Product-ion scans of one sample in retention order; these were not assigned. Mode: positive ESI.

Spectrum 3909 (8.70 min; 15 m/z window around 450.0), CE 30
strong (>30%): 445.159 443.333 428.133 271.060 239.150 149.023 109.102 95.086 90.977 89.060 83.086 81.070 80.948 71.086 69.071 64.978 59.061 57.071
medium (5-30%): 444.339 167.056 133.086 119.086 97.102 91.058 85.102 82.945 74.097 67.055

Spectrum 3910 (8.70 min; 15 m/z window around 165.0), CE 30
strong (>30%): 163.112 157.018 132.959 109.065
medium (5-30%): 164.116 163.039 159.013 158.154 158.017 153.091 137.059 134.073 130.982 123.081 122.974 119.951 116.966 107.086 104.964 95.050 93.070 90.948 89.071 81.070 72.938 72.045 67.936 51.941

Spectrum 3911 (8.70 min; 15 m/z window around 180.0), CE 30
strong (>30%): 159.013 130.982 116.966
medium (5-30%): 180.101 178.107 177.956 173.078 172.993 163.977 161.009 160.014 156.998 149.023 144.997 137.096 132.959 132.102 123.081 121.101 119.951 105.034 102.948 95.086 93.070 81.070 80.946 73.029 51.941

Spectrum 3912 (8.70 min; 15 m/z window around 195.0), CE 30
strong (>30%): 195.174 187.009 156.998 139.112 111.117 95.086 89.060 81.070 74.097 69.071 57.071
medium (5-30%): 194.117 193.121 191.142 172.993 167.070 137.096 135.117 132.102 121.101 119.086 109.101 107.086 100.076 95.050 93.070 83.086 80.948

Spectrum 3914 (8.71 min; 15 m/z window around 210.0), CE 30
strong (>30%): 202.964 201.024 186.969 171.014 80.948
medium (5-30%): 209.153 209.116 202.025 188.948 187.008 177.956 174.932 160.917 158.027 156.998 149.023 141.000 121.101 109.101 107.086 95.086 95.050 93.070 90.977 81.070 69.071 67.055 57.071

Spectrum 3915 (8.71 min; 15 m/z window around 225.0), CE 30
strong (>30%): 215.040 90.977
medium (5-30%): 225.042 224.128 219.046 217.019 201.025 187.009 185.030 171.014 165.055 159.013 141.000 123.081 121.101 109.101 107.086 97.065 95.086 95.050 93.070 83.086 81.070 69.071 67.055 57.071 55.055 53.039

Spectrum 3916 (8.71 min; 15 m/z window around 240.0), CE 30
strong (>30%): 237.079 58.066 57.071
medium (5-30%): 239.072 238.080 237.147 235.168 231.035 226.894 223.063 218.868 201.024 171.014 123.117 121.101 109.101 95.086 93.070 93.037 91.058 90.977 89.060 83.086 81.070 71.086 69.071 67.055 55.055

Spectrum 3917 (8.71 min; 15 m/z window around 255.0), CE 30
strong (>30%): 254.247 249.184 218.868 98.985 95.086 81.070 80.948 71.086 69.071 57.071
medium (5-30%): 253.141 251.126 251.045 250.188 245.051 215.040 209.117 123.117 121.101 109.101 107.086 93.037 90.977 88.076 83.086 67.055 55.055 51.941

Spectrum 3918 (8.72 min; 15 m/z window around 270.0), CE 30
strong (>30%): 236.878 220.884 219.873 218.868 109.101 106.086 95.086 88.076 81.070 71.086 70.066 69.071 57.071 51.941
medium (5-30%): 267.120 256.263 123.117 107.086 102.092 97.102 93.037 90.977 85.102 83.086 80.948 67.935 67.055 55.055

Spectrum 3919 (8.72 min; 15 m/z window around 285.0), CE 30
strong (>30%): 282.278 281.295
medium (5-30%): 284.294 283.285 236.878 220.884 218.868 208.884 149.023 109.101 102.949 95.086 88.076 83.086 81.070 71.086 69.071 67.055 57.071 55.055 51.941
weak (<5%): 242.247 221.884 219.871 135.117 97.102 84.938 67.936

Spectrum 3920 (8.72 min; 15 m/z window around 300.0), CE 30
strong (>30%): 282.279 236.878 226.894 220.884 219.868 218.868 109.102 95.086 90.977 83.086 81.070 80.948 69.071 57.071 55.055 51.941
medium (5-30%): 299.062 295.116 283.282 254.889 208.884 107.086 97.101 93.037 88.076 71.086 67.055 64.978

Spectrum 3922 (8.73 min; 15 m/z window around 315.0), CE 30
strong (>30%): 313.273 93.037 91.058 77.042
medium (5-30%): 310.309 309.203 237.112 218.869 209.117 133.104 119.089 111.117 105.073 97.101 95.086 95.016 85.102 83.086 81.070 79.021 75.027 73.047 71.086 69.071 67.055 61.011 59.032 57.071

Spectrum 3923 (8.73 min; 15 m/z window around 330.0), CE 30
strong (>30%): 325.292 93.037 75.027
medium (5-30%): 330.336 328.340 328.082 327.077 326.296 313.273 237.111 218.868 109.101 98.985 95.086 95.034 91.058 83.086 81.070 80.948 77.042 71.086 69.070 67.055 57.071 51.941
weak (<5%): 308.937 85.102 64.978

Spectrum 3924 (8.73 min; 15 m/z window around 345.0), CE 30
strong (>30%): 329.323 93.037 91.058 77.042 75.027
medium (5-30%): 343.339 331.326 330.326 145.104 119.089 105.073 97.102 79.022 73.047 71.086 69.071 61.011 59.032 57.071
weak (<5%): 344.342 341.302 147.120 133.104 111.117 85.102 83.086 77.006 55.055

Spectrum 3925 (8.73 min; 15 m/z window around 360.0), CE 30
strong (>30%): 353.266 93.037
medium (5-30%): 358.369 355.276 354.269 341.306 323.277 267.268 266.982 158.964 123.117 121.101 109.101 107.052 97.101 95.086 90.977 85.102 83.086 82.945 81.070 80.948 71.086 69.071 67.055 64.978 57.071 55.055

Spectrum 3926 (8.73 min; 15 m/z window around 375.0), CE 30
strong (>30%): 343.338 329.323 93.037 91.058 80.948 77.042 75.027 71.086 57.071
medium (5-30%): 357.353 195.123 147.065 109.101 105.073 97.101 95.086 90.977 89.060 83.086 82.945 81.071 79.022 73.047 69.071 67.055 64.978 61.011 55.055

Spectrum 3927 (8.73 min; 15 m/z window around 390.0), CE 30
strong (>30%): 149.023
medium (5-30%): 385.295 377.353 197.201 195.123 167.034 150.027 133.086 123.081 109.102 107.053 97.102 95.086 90.977 89.060 85.101 83.086 82.945 81.070 80.948 71.086 69.070 67.055 64.978 57.071 55.055
weak (<5%): 167.055 121.102

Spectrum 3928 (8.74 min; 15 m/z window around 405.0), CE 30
strong (>30%): 399.350 399.301 107.053 90.977 80.948 64.978 57.071
medium (5-30%): 400.350 195.123 167.054 137.096 129.055 123.117 109.102 109.065 107.085 97.102 95.086 93.037 89.060 85.102 83.086 82.945 81.070 71.086 69.071 67.055 55.055

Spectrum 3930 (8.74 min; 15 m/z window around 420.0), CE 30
strong (>30%): 413.266 237.079 149.023 119.086 85.102 80.948 71.086 57.071
medium (5-30%): 417.345 414.269 413.324 239.148 226.951 216.922 171.138 133.086 127.148 109.101 107.053 95.086 93.037 90.977 89.060 82.945 81.070 69.070 67.055 64.978

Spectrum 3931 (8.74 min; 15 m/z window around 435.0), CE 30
strong (>30%): 429.321 239.148 237.080 133.086 90.977 89.060 80.948 69.071 64.978 57.071
medium (5-30%): 421.352 226.951 158.964 123.117 123.042 109.101 107.053 98.985 95.086 93.037 91.058 85.102 83.086 82.945 81.070 71.086 59.061 51.941

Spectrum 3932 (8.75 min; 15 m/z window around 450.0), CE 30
strong (>30%): 445.161 443.336 428.133 239.148 149.023 133.086 109.101 95.086 90.977 89.060 82.946 81.070 80.948 71.086 69.070 64.978 59.061 57.071
medium (5-30%): 429.139 336.803 271.061 219.876 97.065 91.058 85.102 74.097 67.055 51.941

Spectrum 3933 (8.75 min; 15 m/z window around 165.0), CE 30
strong (>30%): 163.112 157.018 132.959
medium (5-30%): 164.115 163.039 159.013 158.154 158.017 153.091 150.969 146.974 134.073 130.982 123.080 122.974 119.951 116.966 114.948 109.065 107.086 104.964 96.938 93.069 90.947 89.070 81.069 72.044 51.940

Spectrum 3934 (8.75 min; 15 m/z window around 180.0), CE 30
strong (>30%): 159.013 130.982 116.966
medium (5-30%): 179.106 178.109 177.956 173.079 172.993 163.977 161.009 160.013 156.998 149.023 144.997 132.959 132.102 123.080 121.101 119.951 109.065 105.034 102.948 95.086 81.070 80.946 73.029 67.936 51.941

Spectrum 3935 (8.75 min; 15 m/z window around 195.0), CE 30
strong (>30%): 195.174 187.009 156.998 139.112 95.086 74.097 69.071 57.071
medium (5-30%): 194.117 193.121 172.993 167.070 137.096 132.102 123.080 121.101 111.117 109.102 107.086 100.076 95.050 93.070 89.060 83.086 81.070 80.948 67.055 55.055

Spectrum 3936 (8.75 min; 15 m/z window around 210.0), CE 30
strong (>30%): 202.963 201.024 186.969 171.014 149.023 80.948
medium (5-30%): 209.153 209.117 207.137 188.948 187.009 177.956 174.932 163.977 160.917 158.027 156.998 141.000 109.101 107.086 95.086 95.050 93.070 90.977 83.086 81.070 69.071 57.071

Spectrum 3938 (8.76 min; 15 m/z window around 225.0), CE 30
strong (>30%): 224.128 215.040 201.024 185.030 95.049 90.977
medium (5-30%): 225.043 219.046 217.019 187.009 171.014 165.054 141.001 123.080 121.101 109.101 107.086 95.086 93.070 93.037 83.086 81.070 79.055 71.050 69.071 57.071 55.055 53.039

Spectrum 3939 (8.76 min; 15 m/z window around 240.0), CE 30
strong (>30%): 237.079 58.066 57.071
medium (5-30%): 239.073 238.080 237.147 235.169 231.035 226.894 223.064 218.868 201.024 171.014 123.117 109.101 107.086 107.053 95.086 93.037 91.058 90.977 83.086 81.070 73.047 71.086 69.071 67.055 55.055

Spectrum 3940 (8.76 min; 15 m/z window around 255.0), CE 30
strong (>30%): 249.185 218.868 215.040 109.101 98.984 95.086 90.977 83.086 81.070 80.948 57.071
medium (5-30%): 254.246 251.125 251.047 250.189 245.051 209.117 185.029 149.023 123.117 107.086 93.037 88.076 71.086 69.071 67.055 55.055 51.941

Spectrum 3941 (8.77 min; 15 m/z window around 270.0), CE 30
strong (>30%): 220.885 219.874 218.868 109.101 106.086 95.086 88.076 83.086 81.070 71.086 69.071 57.071 51.941
medium (5-30%): 236.879 208.883 123.117 121.101 102.091 97.102 93.070 90.977 85.102 80.948 72.938 70.066 67.936 67.055 55.055

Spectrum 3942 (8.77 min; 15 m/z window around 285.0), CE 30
strong (>30%): 282.278 281.295 220.884
medium (5-30%): 284.295 283.286 248.878 242.248 236.878 221.884 219.871 218.869 208.883 149.023 109.101 102.948 97.102 95.086 88.076 84.938 83.086 81.070 71.086 69.071 67.936 67.055 57.071 55.055 51.941

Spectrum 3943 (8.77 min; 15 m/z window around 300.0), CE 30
strong (>30%): 282.279 226.893 220.885 218.868 109.101 95.086 90.977 81.070 80.949 69.070 57.071
medium (5-30%): 295.189 293.211 293.174 268.904 254.889 236.877 219.869 123.117 123.081 121.101 107.086 88.076 83.086 71.086 67.055 55.055 51.941

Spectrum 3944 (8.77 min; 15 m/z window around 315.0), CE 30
strong (>30%): 93.037 91.058 77.042
medium (5-30%): 314.277 313.273 310.308 309.203 237.112 209.117 119.089 111.117 105.073 97.102 95.086 95.016 85.102 83.086 81.070 79.022 75.027 73.047 71.086 69.071 67.055 61.011 59.032 57.071 55.055

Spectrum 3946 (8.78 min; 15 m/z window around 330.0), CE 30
strong (>30%): 325.292 93.037 75.027
medium (5-30%): 330.336 328.339 327.078 326.296 313.273 220.884 218.869 109.102 98.985 95.086 91.058 83.086 81.070 77.042 71.086 69.070 67.055 61.011 59.032 57.071
weak (<5%): 239.238 209.118 97.102 80.948 73.047

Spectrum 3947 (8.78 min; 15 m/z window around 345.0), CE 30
strong (>30%): 329.323 93.037 91.058 77.042 75.027
medium (5-30%): 343.339 331.324 330.326 145.104 119.089 105.073 97.102 83.086 79.022 73.047 71.086 69.071 61.011 59.032 57.071
weak (<5%): 344.342 341.304 147.120 133.104 111.117 95.016 85.102 77.006

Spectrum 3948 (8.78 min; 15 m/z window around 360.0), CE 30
strong (>30%): 354.269 353.266 93.037 57.071
medium (5-30%): 358.367 355.278 342.309 341.304 323.276 267.268 266.983 226.952 123.117 109.101 107.053 97.102 95.086 90.977 85.102 83.086 81.070 80.949 75.027 71.086 69.071 67.055 64.978 55.055

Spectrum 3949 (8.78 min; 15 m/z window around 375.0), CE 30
strong (>30%): 357.354 343.339 329.323 93.037 91.058 80.948 77.042 75.027
medium (5-30%): 358.357 344.341 195.122 109.101 105.073 97.101 95.086 90.977 89.060 83.086 81.070 79.021 73.047 71.086 69.071 67.055 64.978 61.011 57.071 55.055

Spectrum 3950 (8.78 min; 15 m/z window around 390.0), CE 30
strong (>30%): 149.023
medium (5-30%): 385.292 377.353 197.201 195.122 181.071 167.034 150.027 133.086 123.116 109.101 107.086 97.101 95.086 93.070 93.037 90.977 89.060 83.086 82.945 81.070 80.948 71.086 69.071 67.055 64.978 57.071 55.055

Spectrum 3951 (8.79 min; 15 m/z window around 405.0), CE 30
strong (>30%): 399.350 195.123 147.065 107.053 81.070 80.948 64.978 57.071
medium (5-30%): 400.356 399.306 216.923 137.133 133.086 123.117 123.081 109.102 107.086 95.086 93.037 90.977 89.060 83.086 82.946 71.086 69.071 67.055 55.055 51.941

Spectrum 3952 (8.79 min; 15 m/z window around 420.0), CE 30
strong (>30%): 413.266 237.079 149.023 119.086 85.102 80.948 71.086 57.071
medium (5-30%): 417.344 414.268 239.149 238.080 150.026 133.086 127.148 123.081 120.089 109.102 107.053 97.102 95.086 90.977 89.060 82.945 81.070 69.071 67.055 64.978

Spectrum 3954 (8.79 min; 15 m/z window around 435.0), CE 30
strong (>30%): 429.318 239.149 237.079 158.964 133.086 90.977 89.060 82.945 80.948 69.071 64.978
medium (5-30%): 430.318 429.264 226.951 164.984 109.102 107.053 98.984 97.101 95.086 93.037 85.102 83.086 81.070 71.086 67.055 57.071 55.055

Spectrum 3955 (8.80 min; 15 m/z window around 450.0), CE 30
strong (>30%): 444.337 443.335 428.134 239.149 149.023 133.086 109.101 95.086 91.058 90.977 89.060 82.945 81.070 80.948 71.086 69.071 64.978 59.061 57.071
medium (5-30%): 445.158 271.059 121.101 119.086 97.102 93.037 83.086 83.050 74.097

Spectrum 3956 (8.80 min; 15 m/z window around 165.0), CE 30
strong (>30%): 163.112 157.018 132.959
medium (5-30%): 164.116 163.039 159.013 158.154 158.017 153.091 137.060 134.072 130.982 123.081 122.974 119.951 116.966 114.948 109.065 107.086 104.964 96.937 93.069 93.036 90.947 89.070 81.069 72.044 51.940

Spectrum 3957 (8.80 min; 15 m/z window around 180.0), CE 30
strong (>30%): 159.013 116.966
medium (5-30%): 179.106 178.107 177.956 173.079 172.993 163.977 161.010 160.013 156.998 149.023 144.997 132.959 132.102 130.982 123.080 121.101 119.951 105.034 102.949 95.086 93.070 88.022 81.070 80.946 73.029 51.941

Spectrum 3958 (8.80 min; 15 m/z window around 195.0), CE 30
strong (>30%): 187.009 156.998 139.112 81.070 74.097 69.071 57.071
medium (5-30%): 195.174 193.121 191.142 172.993 137.096 135.117 132.102 123.081 121.101 111.117 109.101 107.086 100.076 97.065 95.086 95.049 93.070 89.060 83.086 67.055 55.055

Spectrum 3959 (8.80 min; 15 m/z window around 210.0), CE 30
strong (>30%): 202.964 201.024 186.969 171.014 80.948
medium (5-30%): 209.154 209.117 207.138 202.024 191.971 188.948 187.009 177.956 175.904 163.977 160.917 158.027 156.998 149.023 141.000 109.101 107.086 95.086 95.049 90.977 81.070 69.071 57.071

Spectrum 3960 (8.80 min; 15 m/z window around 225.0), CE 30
strong (>30%): 215.040 90.977
medium (5-30%): 225.043 224.128 219.046 217.019 201.024 187.009 185.029 171.014 165.054 141.000 123.081 121.101 121.065 119.086 109.101 107.086 95.086 95.049 93.070 93.037 83.086 81.070 79.055 69.071 57.071 53.039

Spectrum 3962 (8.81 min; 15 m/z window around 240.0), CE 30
strong (>30%): 237.079 58.066 57.071
medium (5-30%): 239.076 238.080 237.147 235.168 231.035 226.893 223.063 201.024 123.117 109.101 107.086 107.053 95.086 93.037 91.058 90.977 89.060 83.086 81.070 73.048 71.086 69.071 67.055 55.055 51.941

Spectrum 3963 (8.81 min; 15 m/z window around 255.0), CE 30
strong (>30%): 249.184 98.985 95.086 81.070 80.948 69.071 57.071
medium (5-30%): 253.140 251.127 251.046 250.189 245.050 233.154 218.868 215.040 209.117 185.029 121.101 119.085 109.101 107.086 97.101 90.977 83.086 71.086 67.055 55.055 51.941

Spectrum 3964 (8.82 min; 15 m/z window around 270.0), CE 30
strong (>30%): 236.878 220.884 219.875 218.868 109.101 106.086 95.086 88.076 83.086 81.070 71.086 70.066 69.070 67.055 57.071 51.941
medium (5-30%): 256.263 208.882 123.117 121.101 107.086 102.092 97.101 93.037 90.977 85.102 67.936 55.055

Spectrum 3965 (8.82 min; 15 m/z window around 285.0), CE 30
strong (>30%): 284.294 282.278 281.295 220.884 218.868
medium (5-30%): 283.282 283.260 242.247 236.879 226.894 221.884 219.872 208.883 149.023 109.101 102.948 97.102 95.086 88.076 83.086 81.070 71.086 69.071 67.936 67.055 57.071 55.055 51.941

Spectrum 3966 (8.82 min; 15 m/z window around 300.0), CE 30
strong (>30%): 282.278 236.879 220.884 218.868 109.101 95.086 90.977 83.086 81.070 80.948 69.070 57.071 51.941
medium (5-30%): 299.061 254.888 226.894 219.870 208.883 149.023 123.117 121.101 93.070 93.037 88.076 71.086 67.055 64.978 55.055

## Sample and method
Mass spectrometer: Thermo Q Exactive Orbitrap
Study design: Affinity purification of His-tagged E. coli essential enzymes and transcription factors overexpressed in E. coli, followed by LC-MS of co-purified endogenous small molecule ligands. Each bait protein was pulled down from cells grown in terrific broth, with standard mixes run for compound identification.
Material: small molecule standard mixes
Method: positive ion mode, C18 reversed phase
Run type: standard
Sample: pulldowngroup: standards; chromatography: Reversed phase; Thermo Hypersil GOLD aQ C18 (100 x 2.1mm,1.9um)
Title: The native small molecule interaction landscape of transcription factors and essential enzymes in E. coli
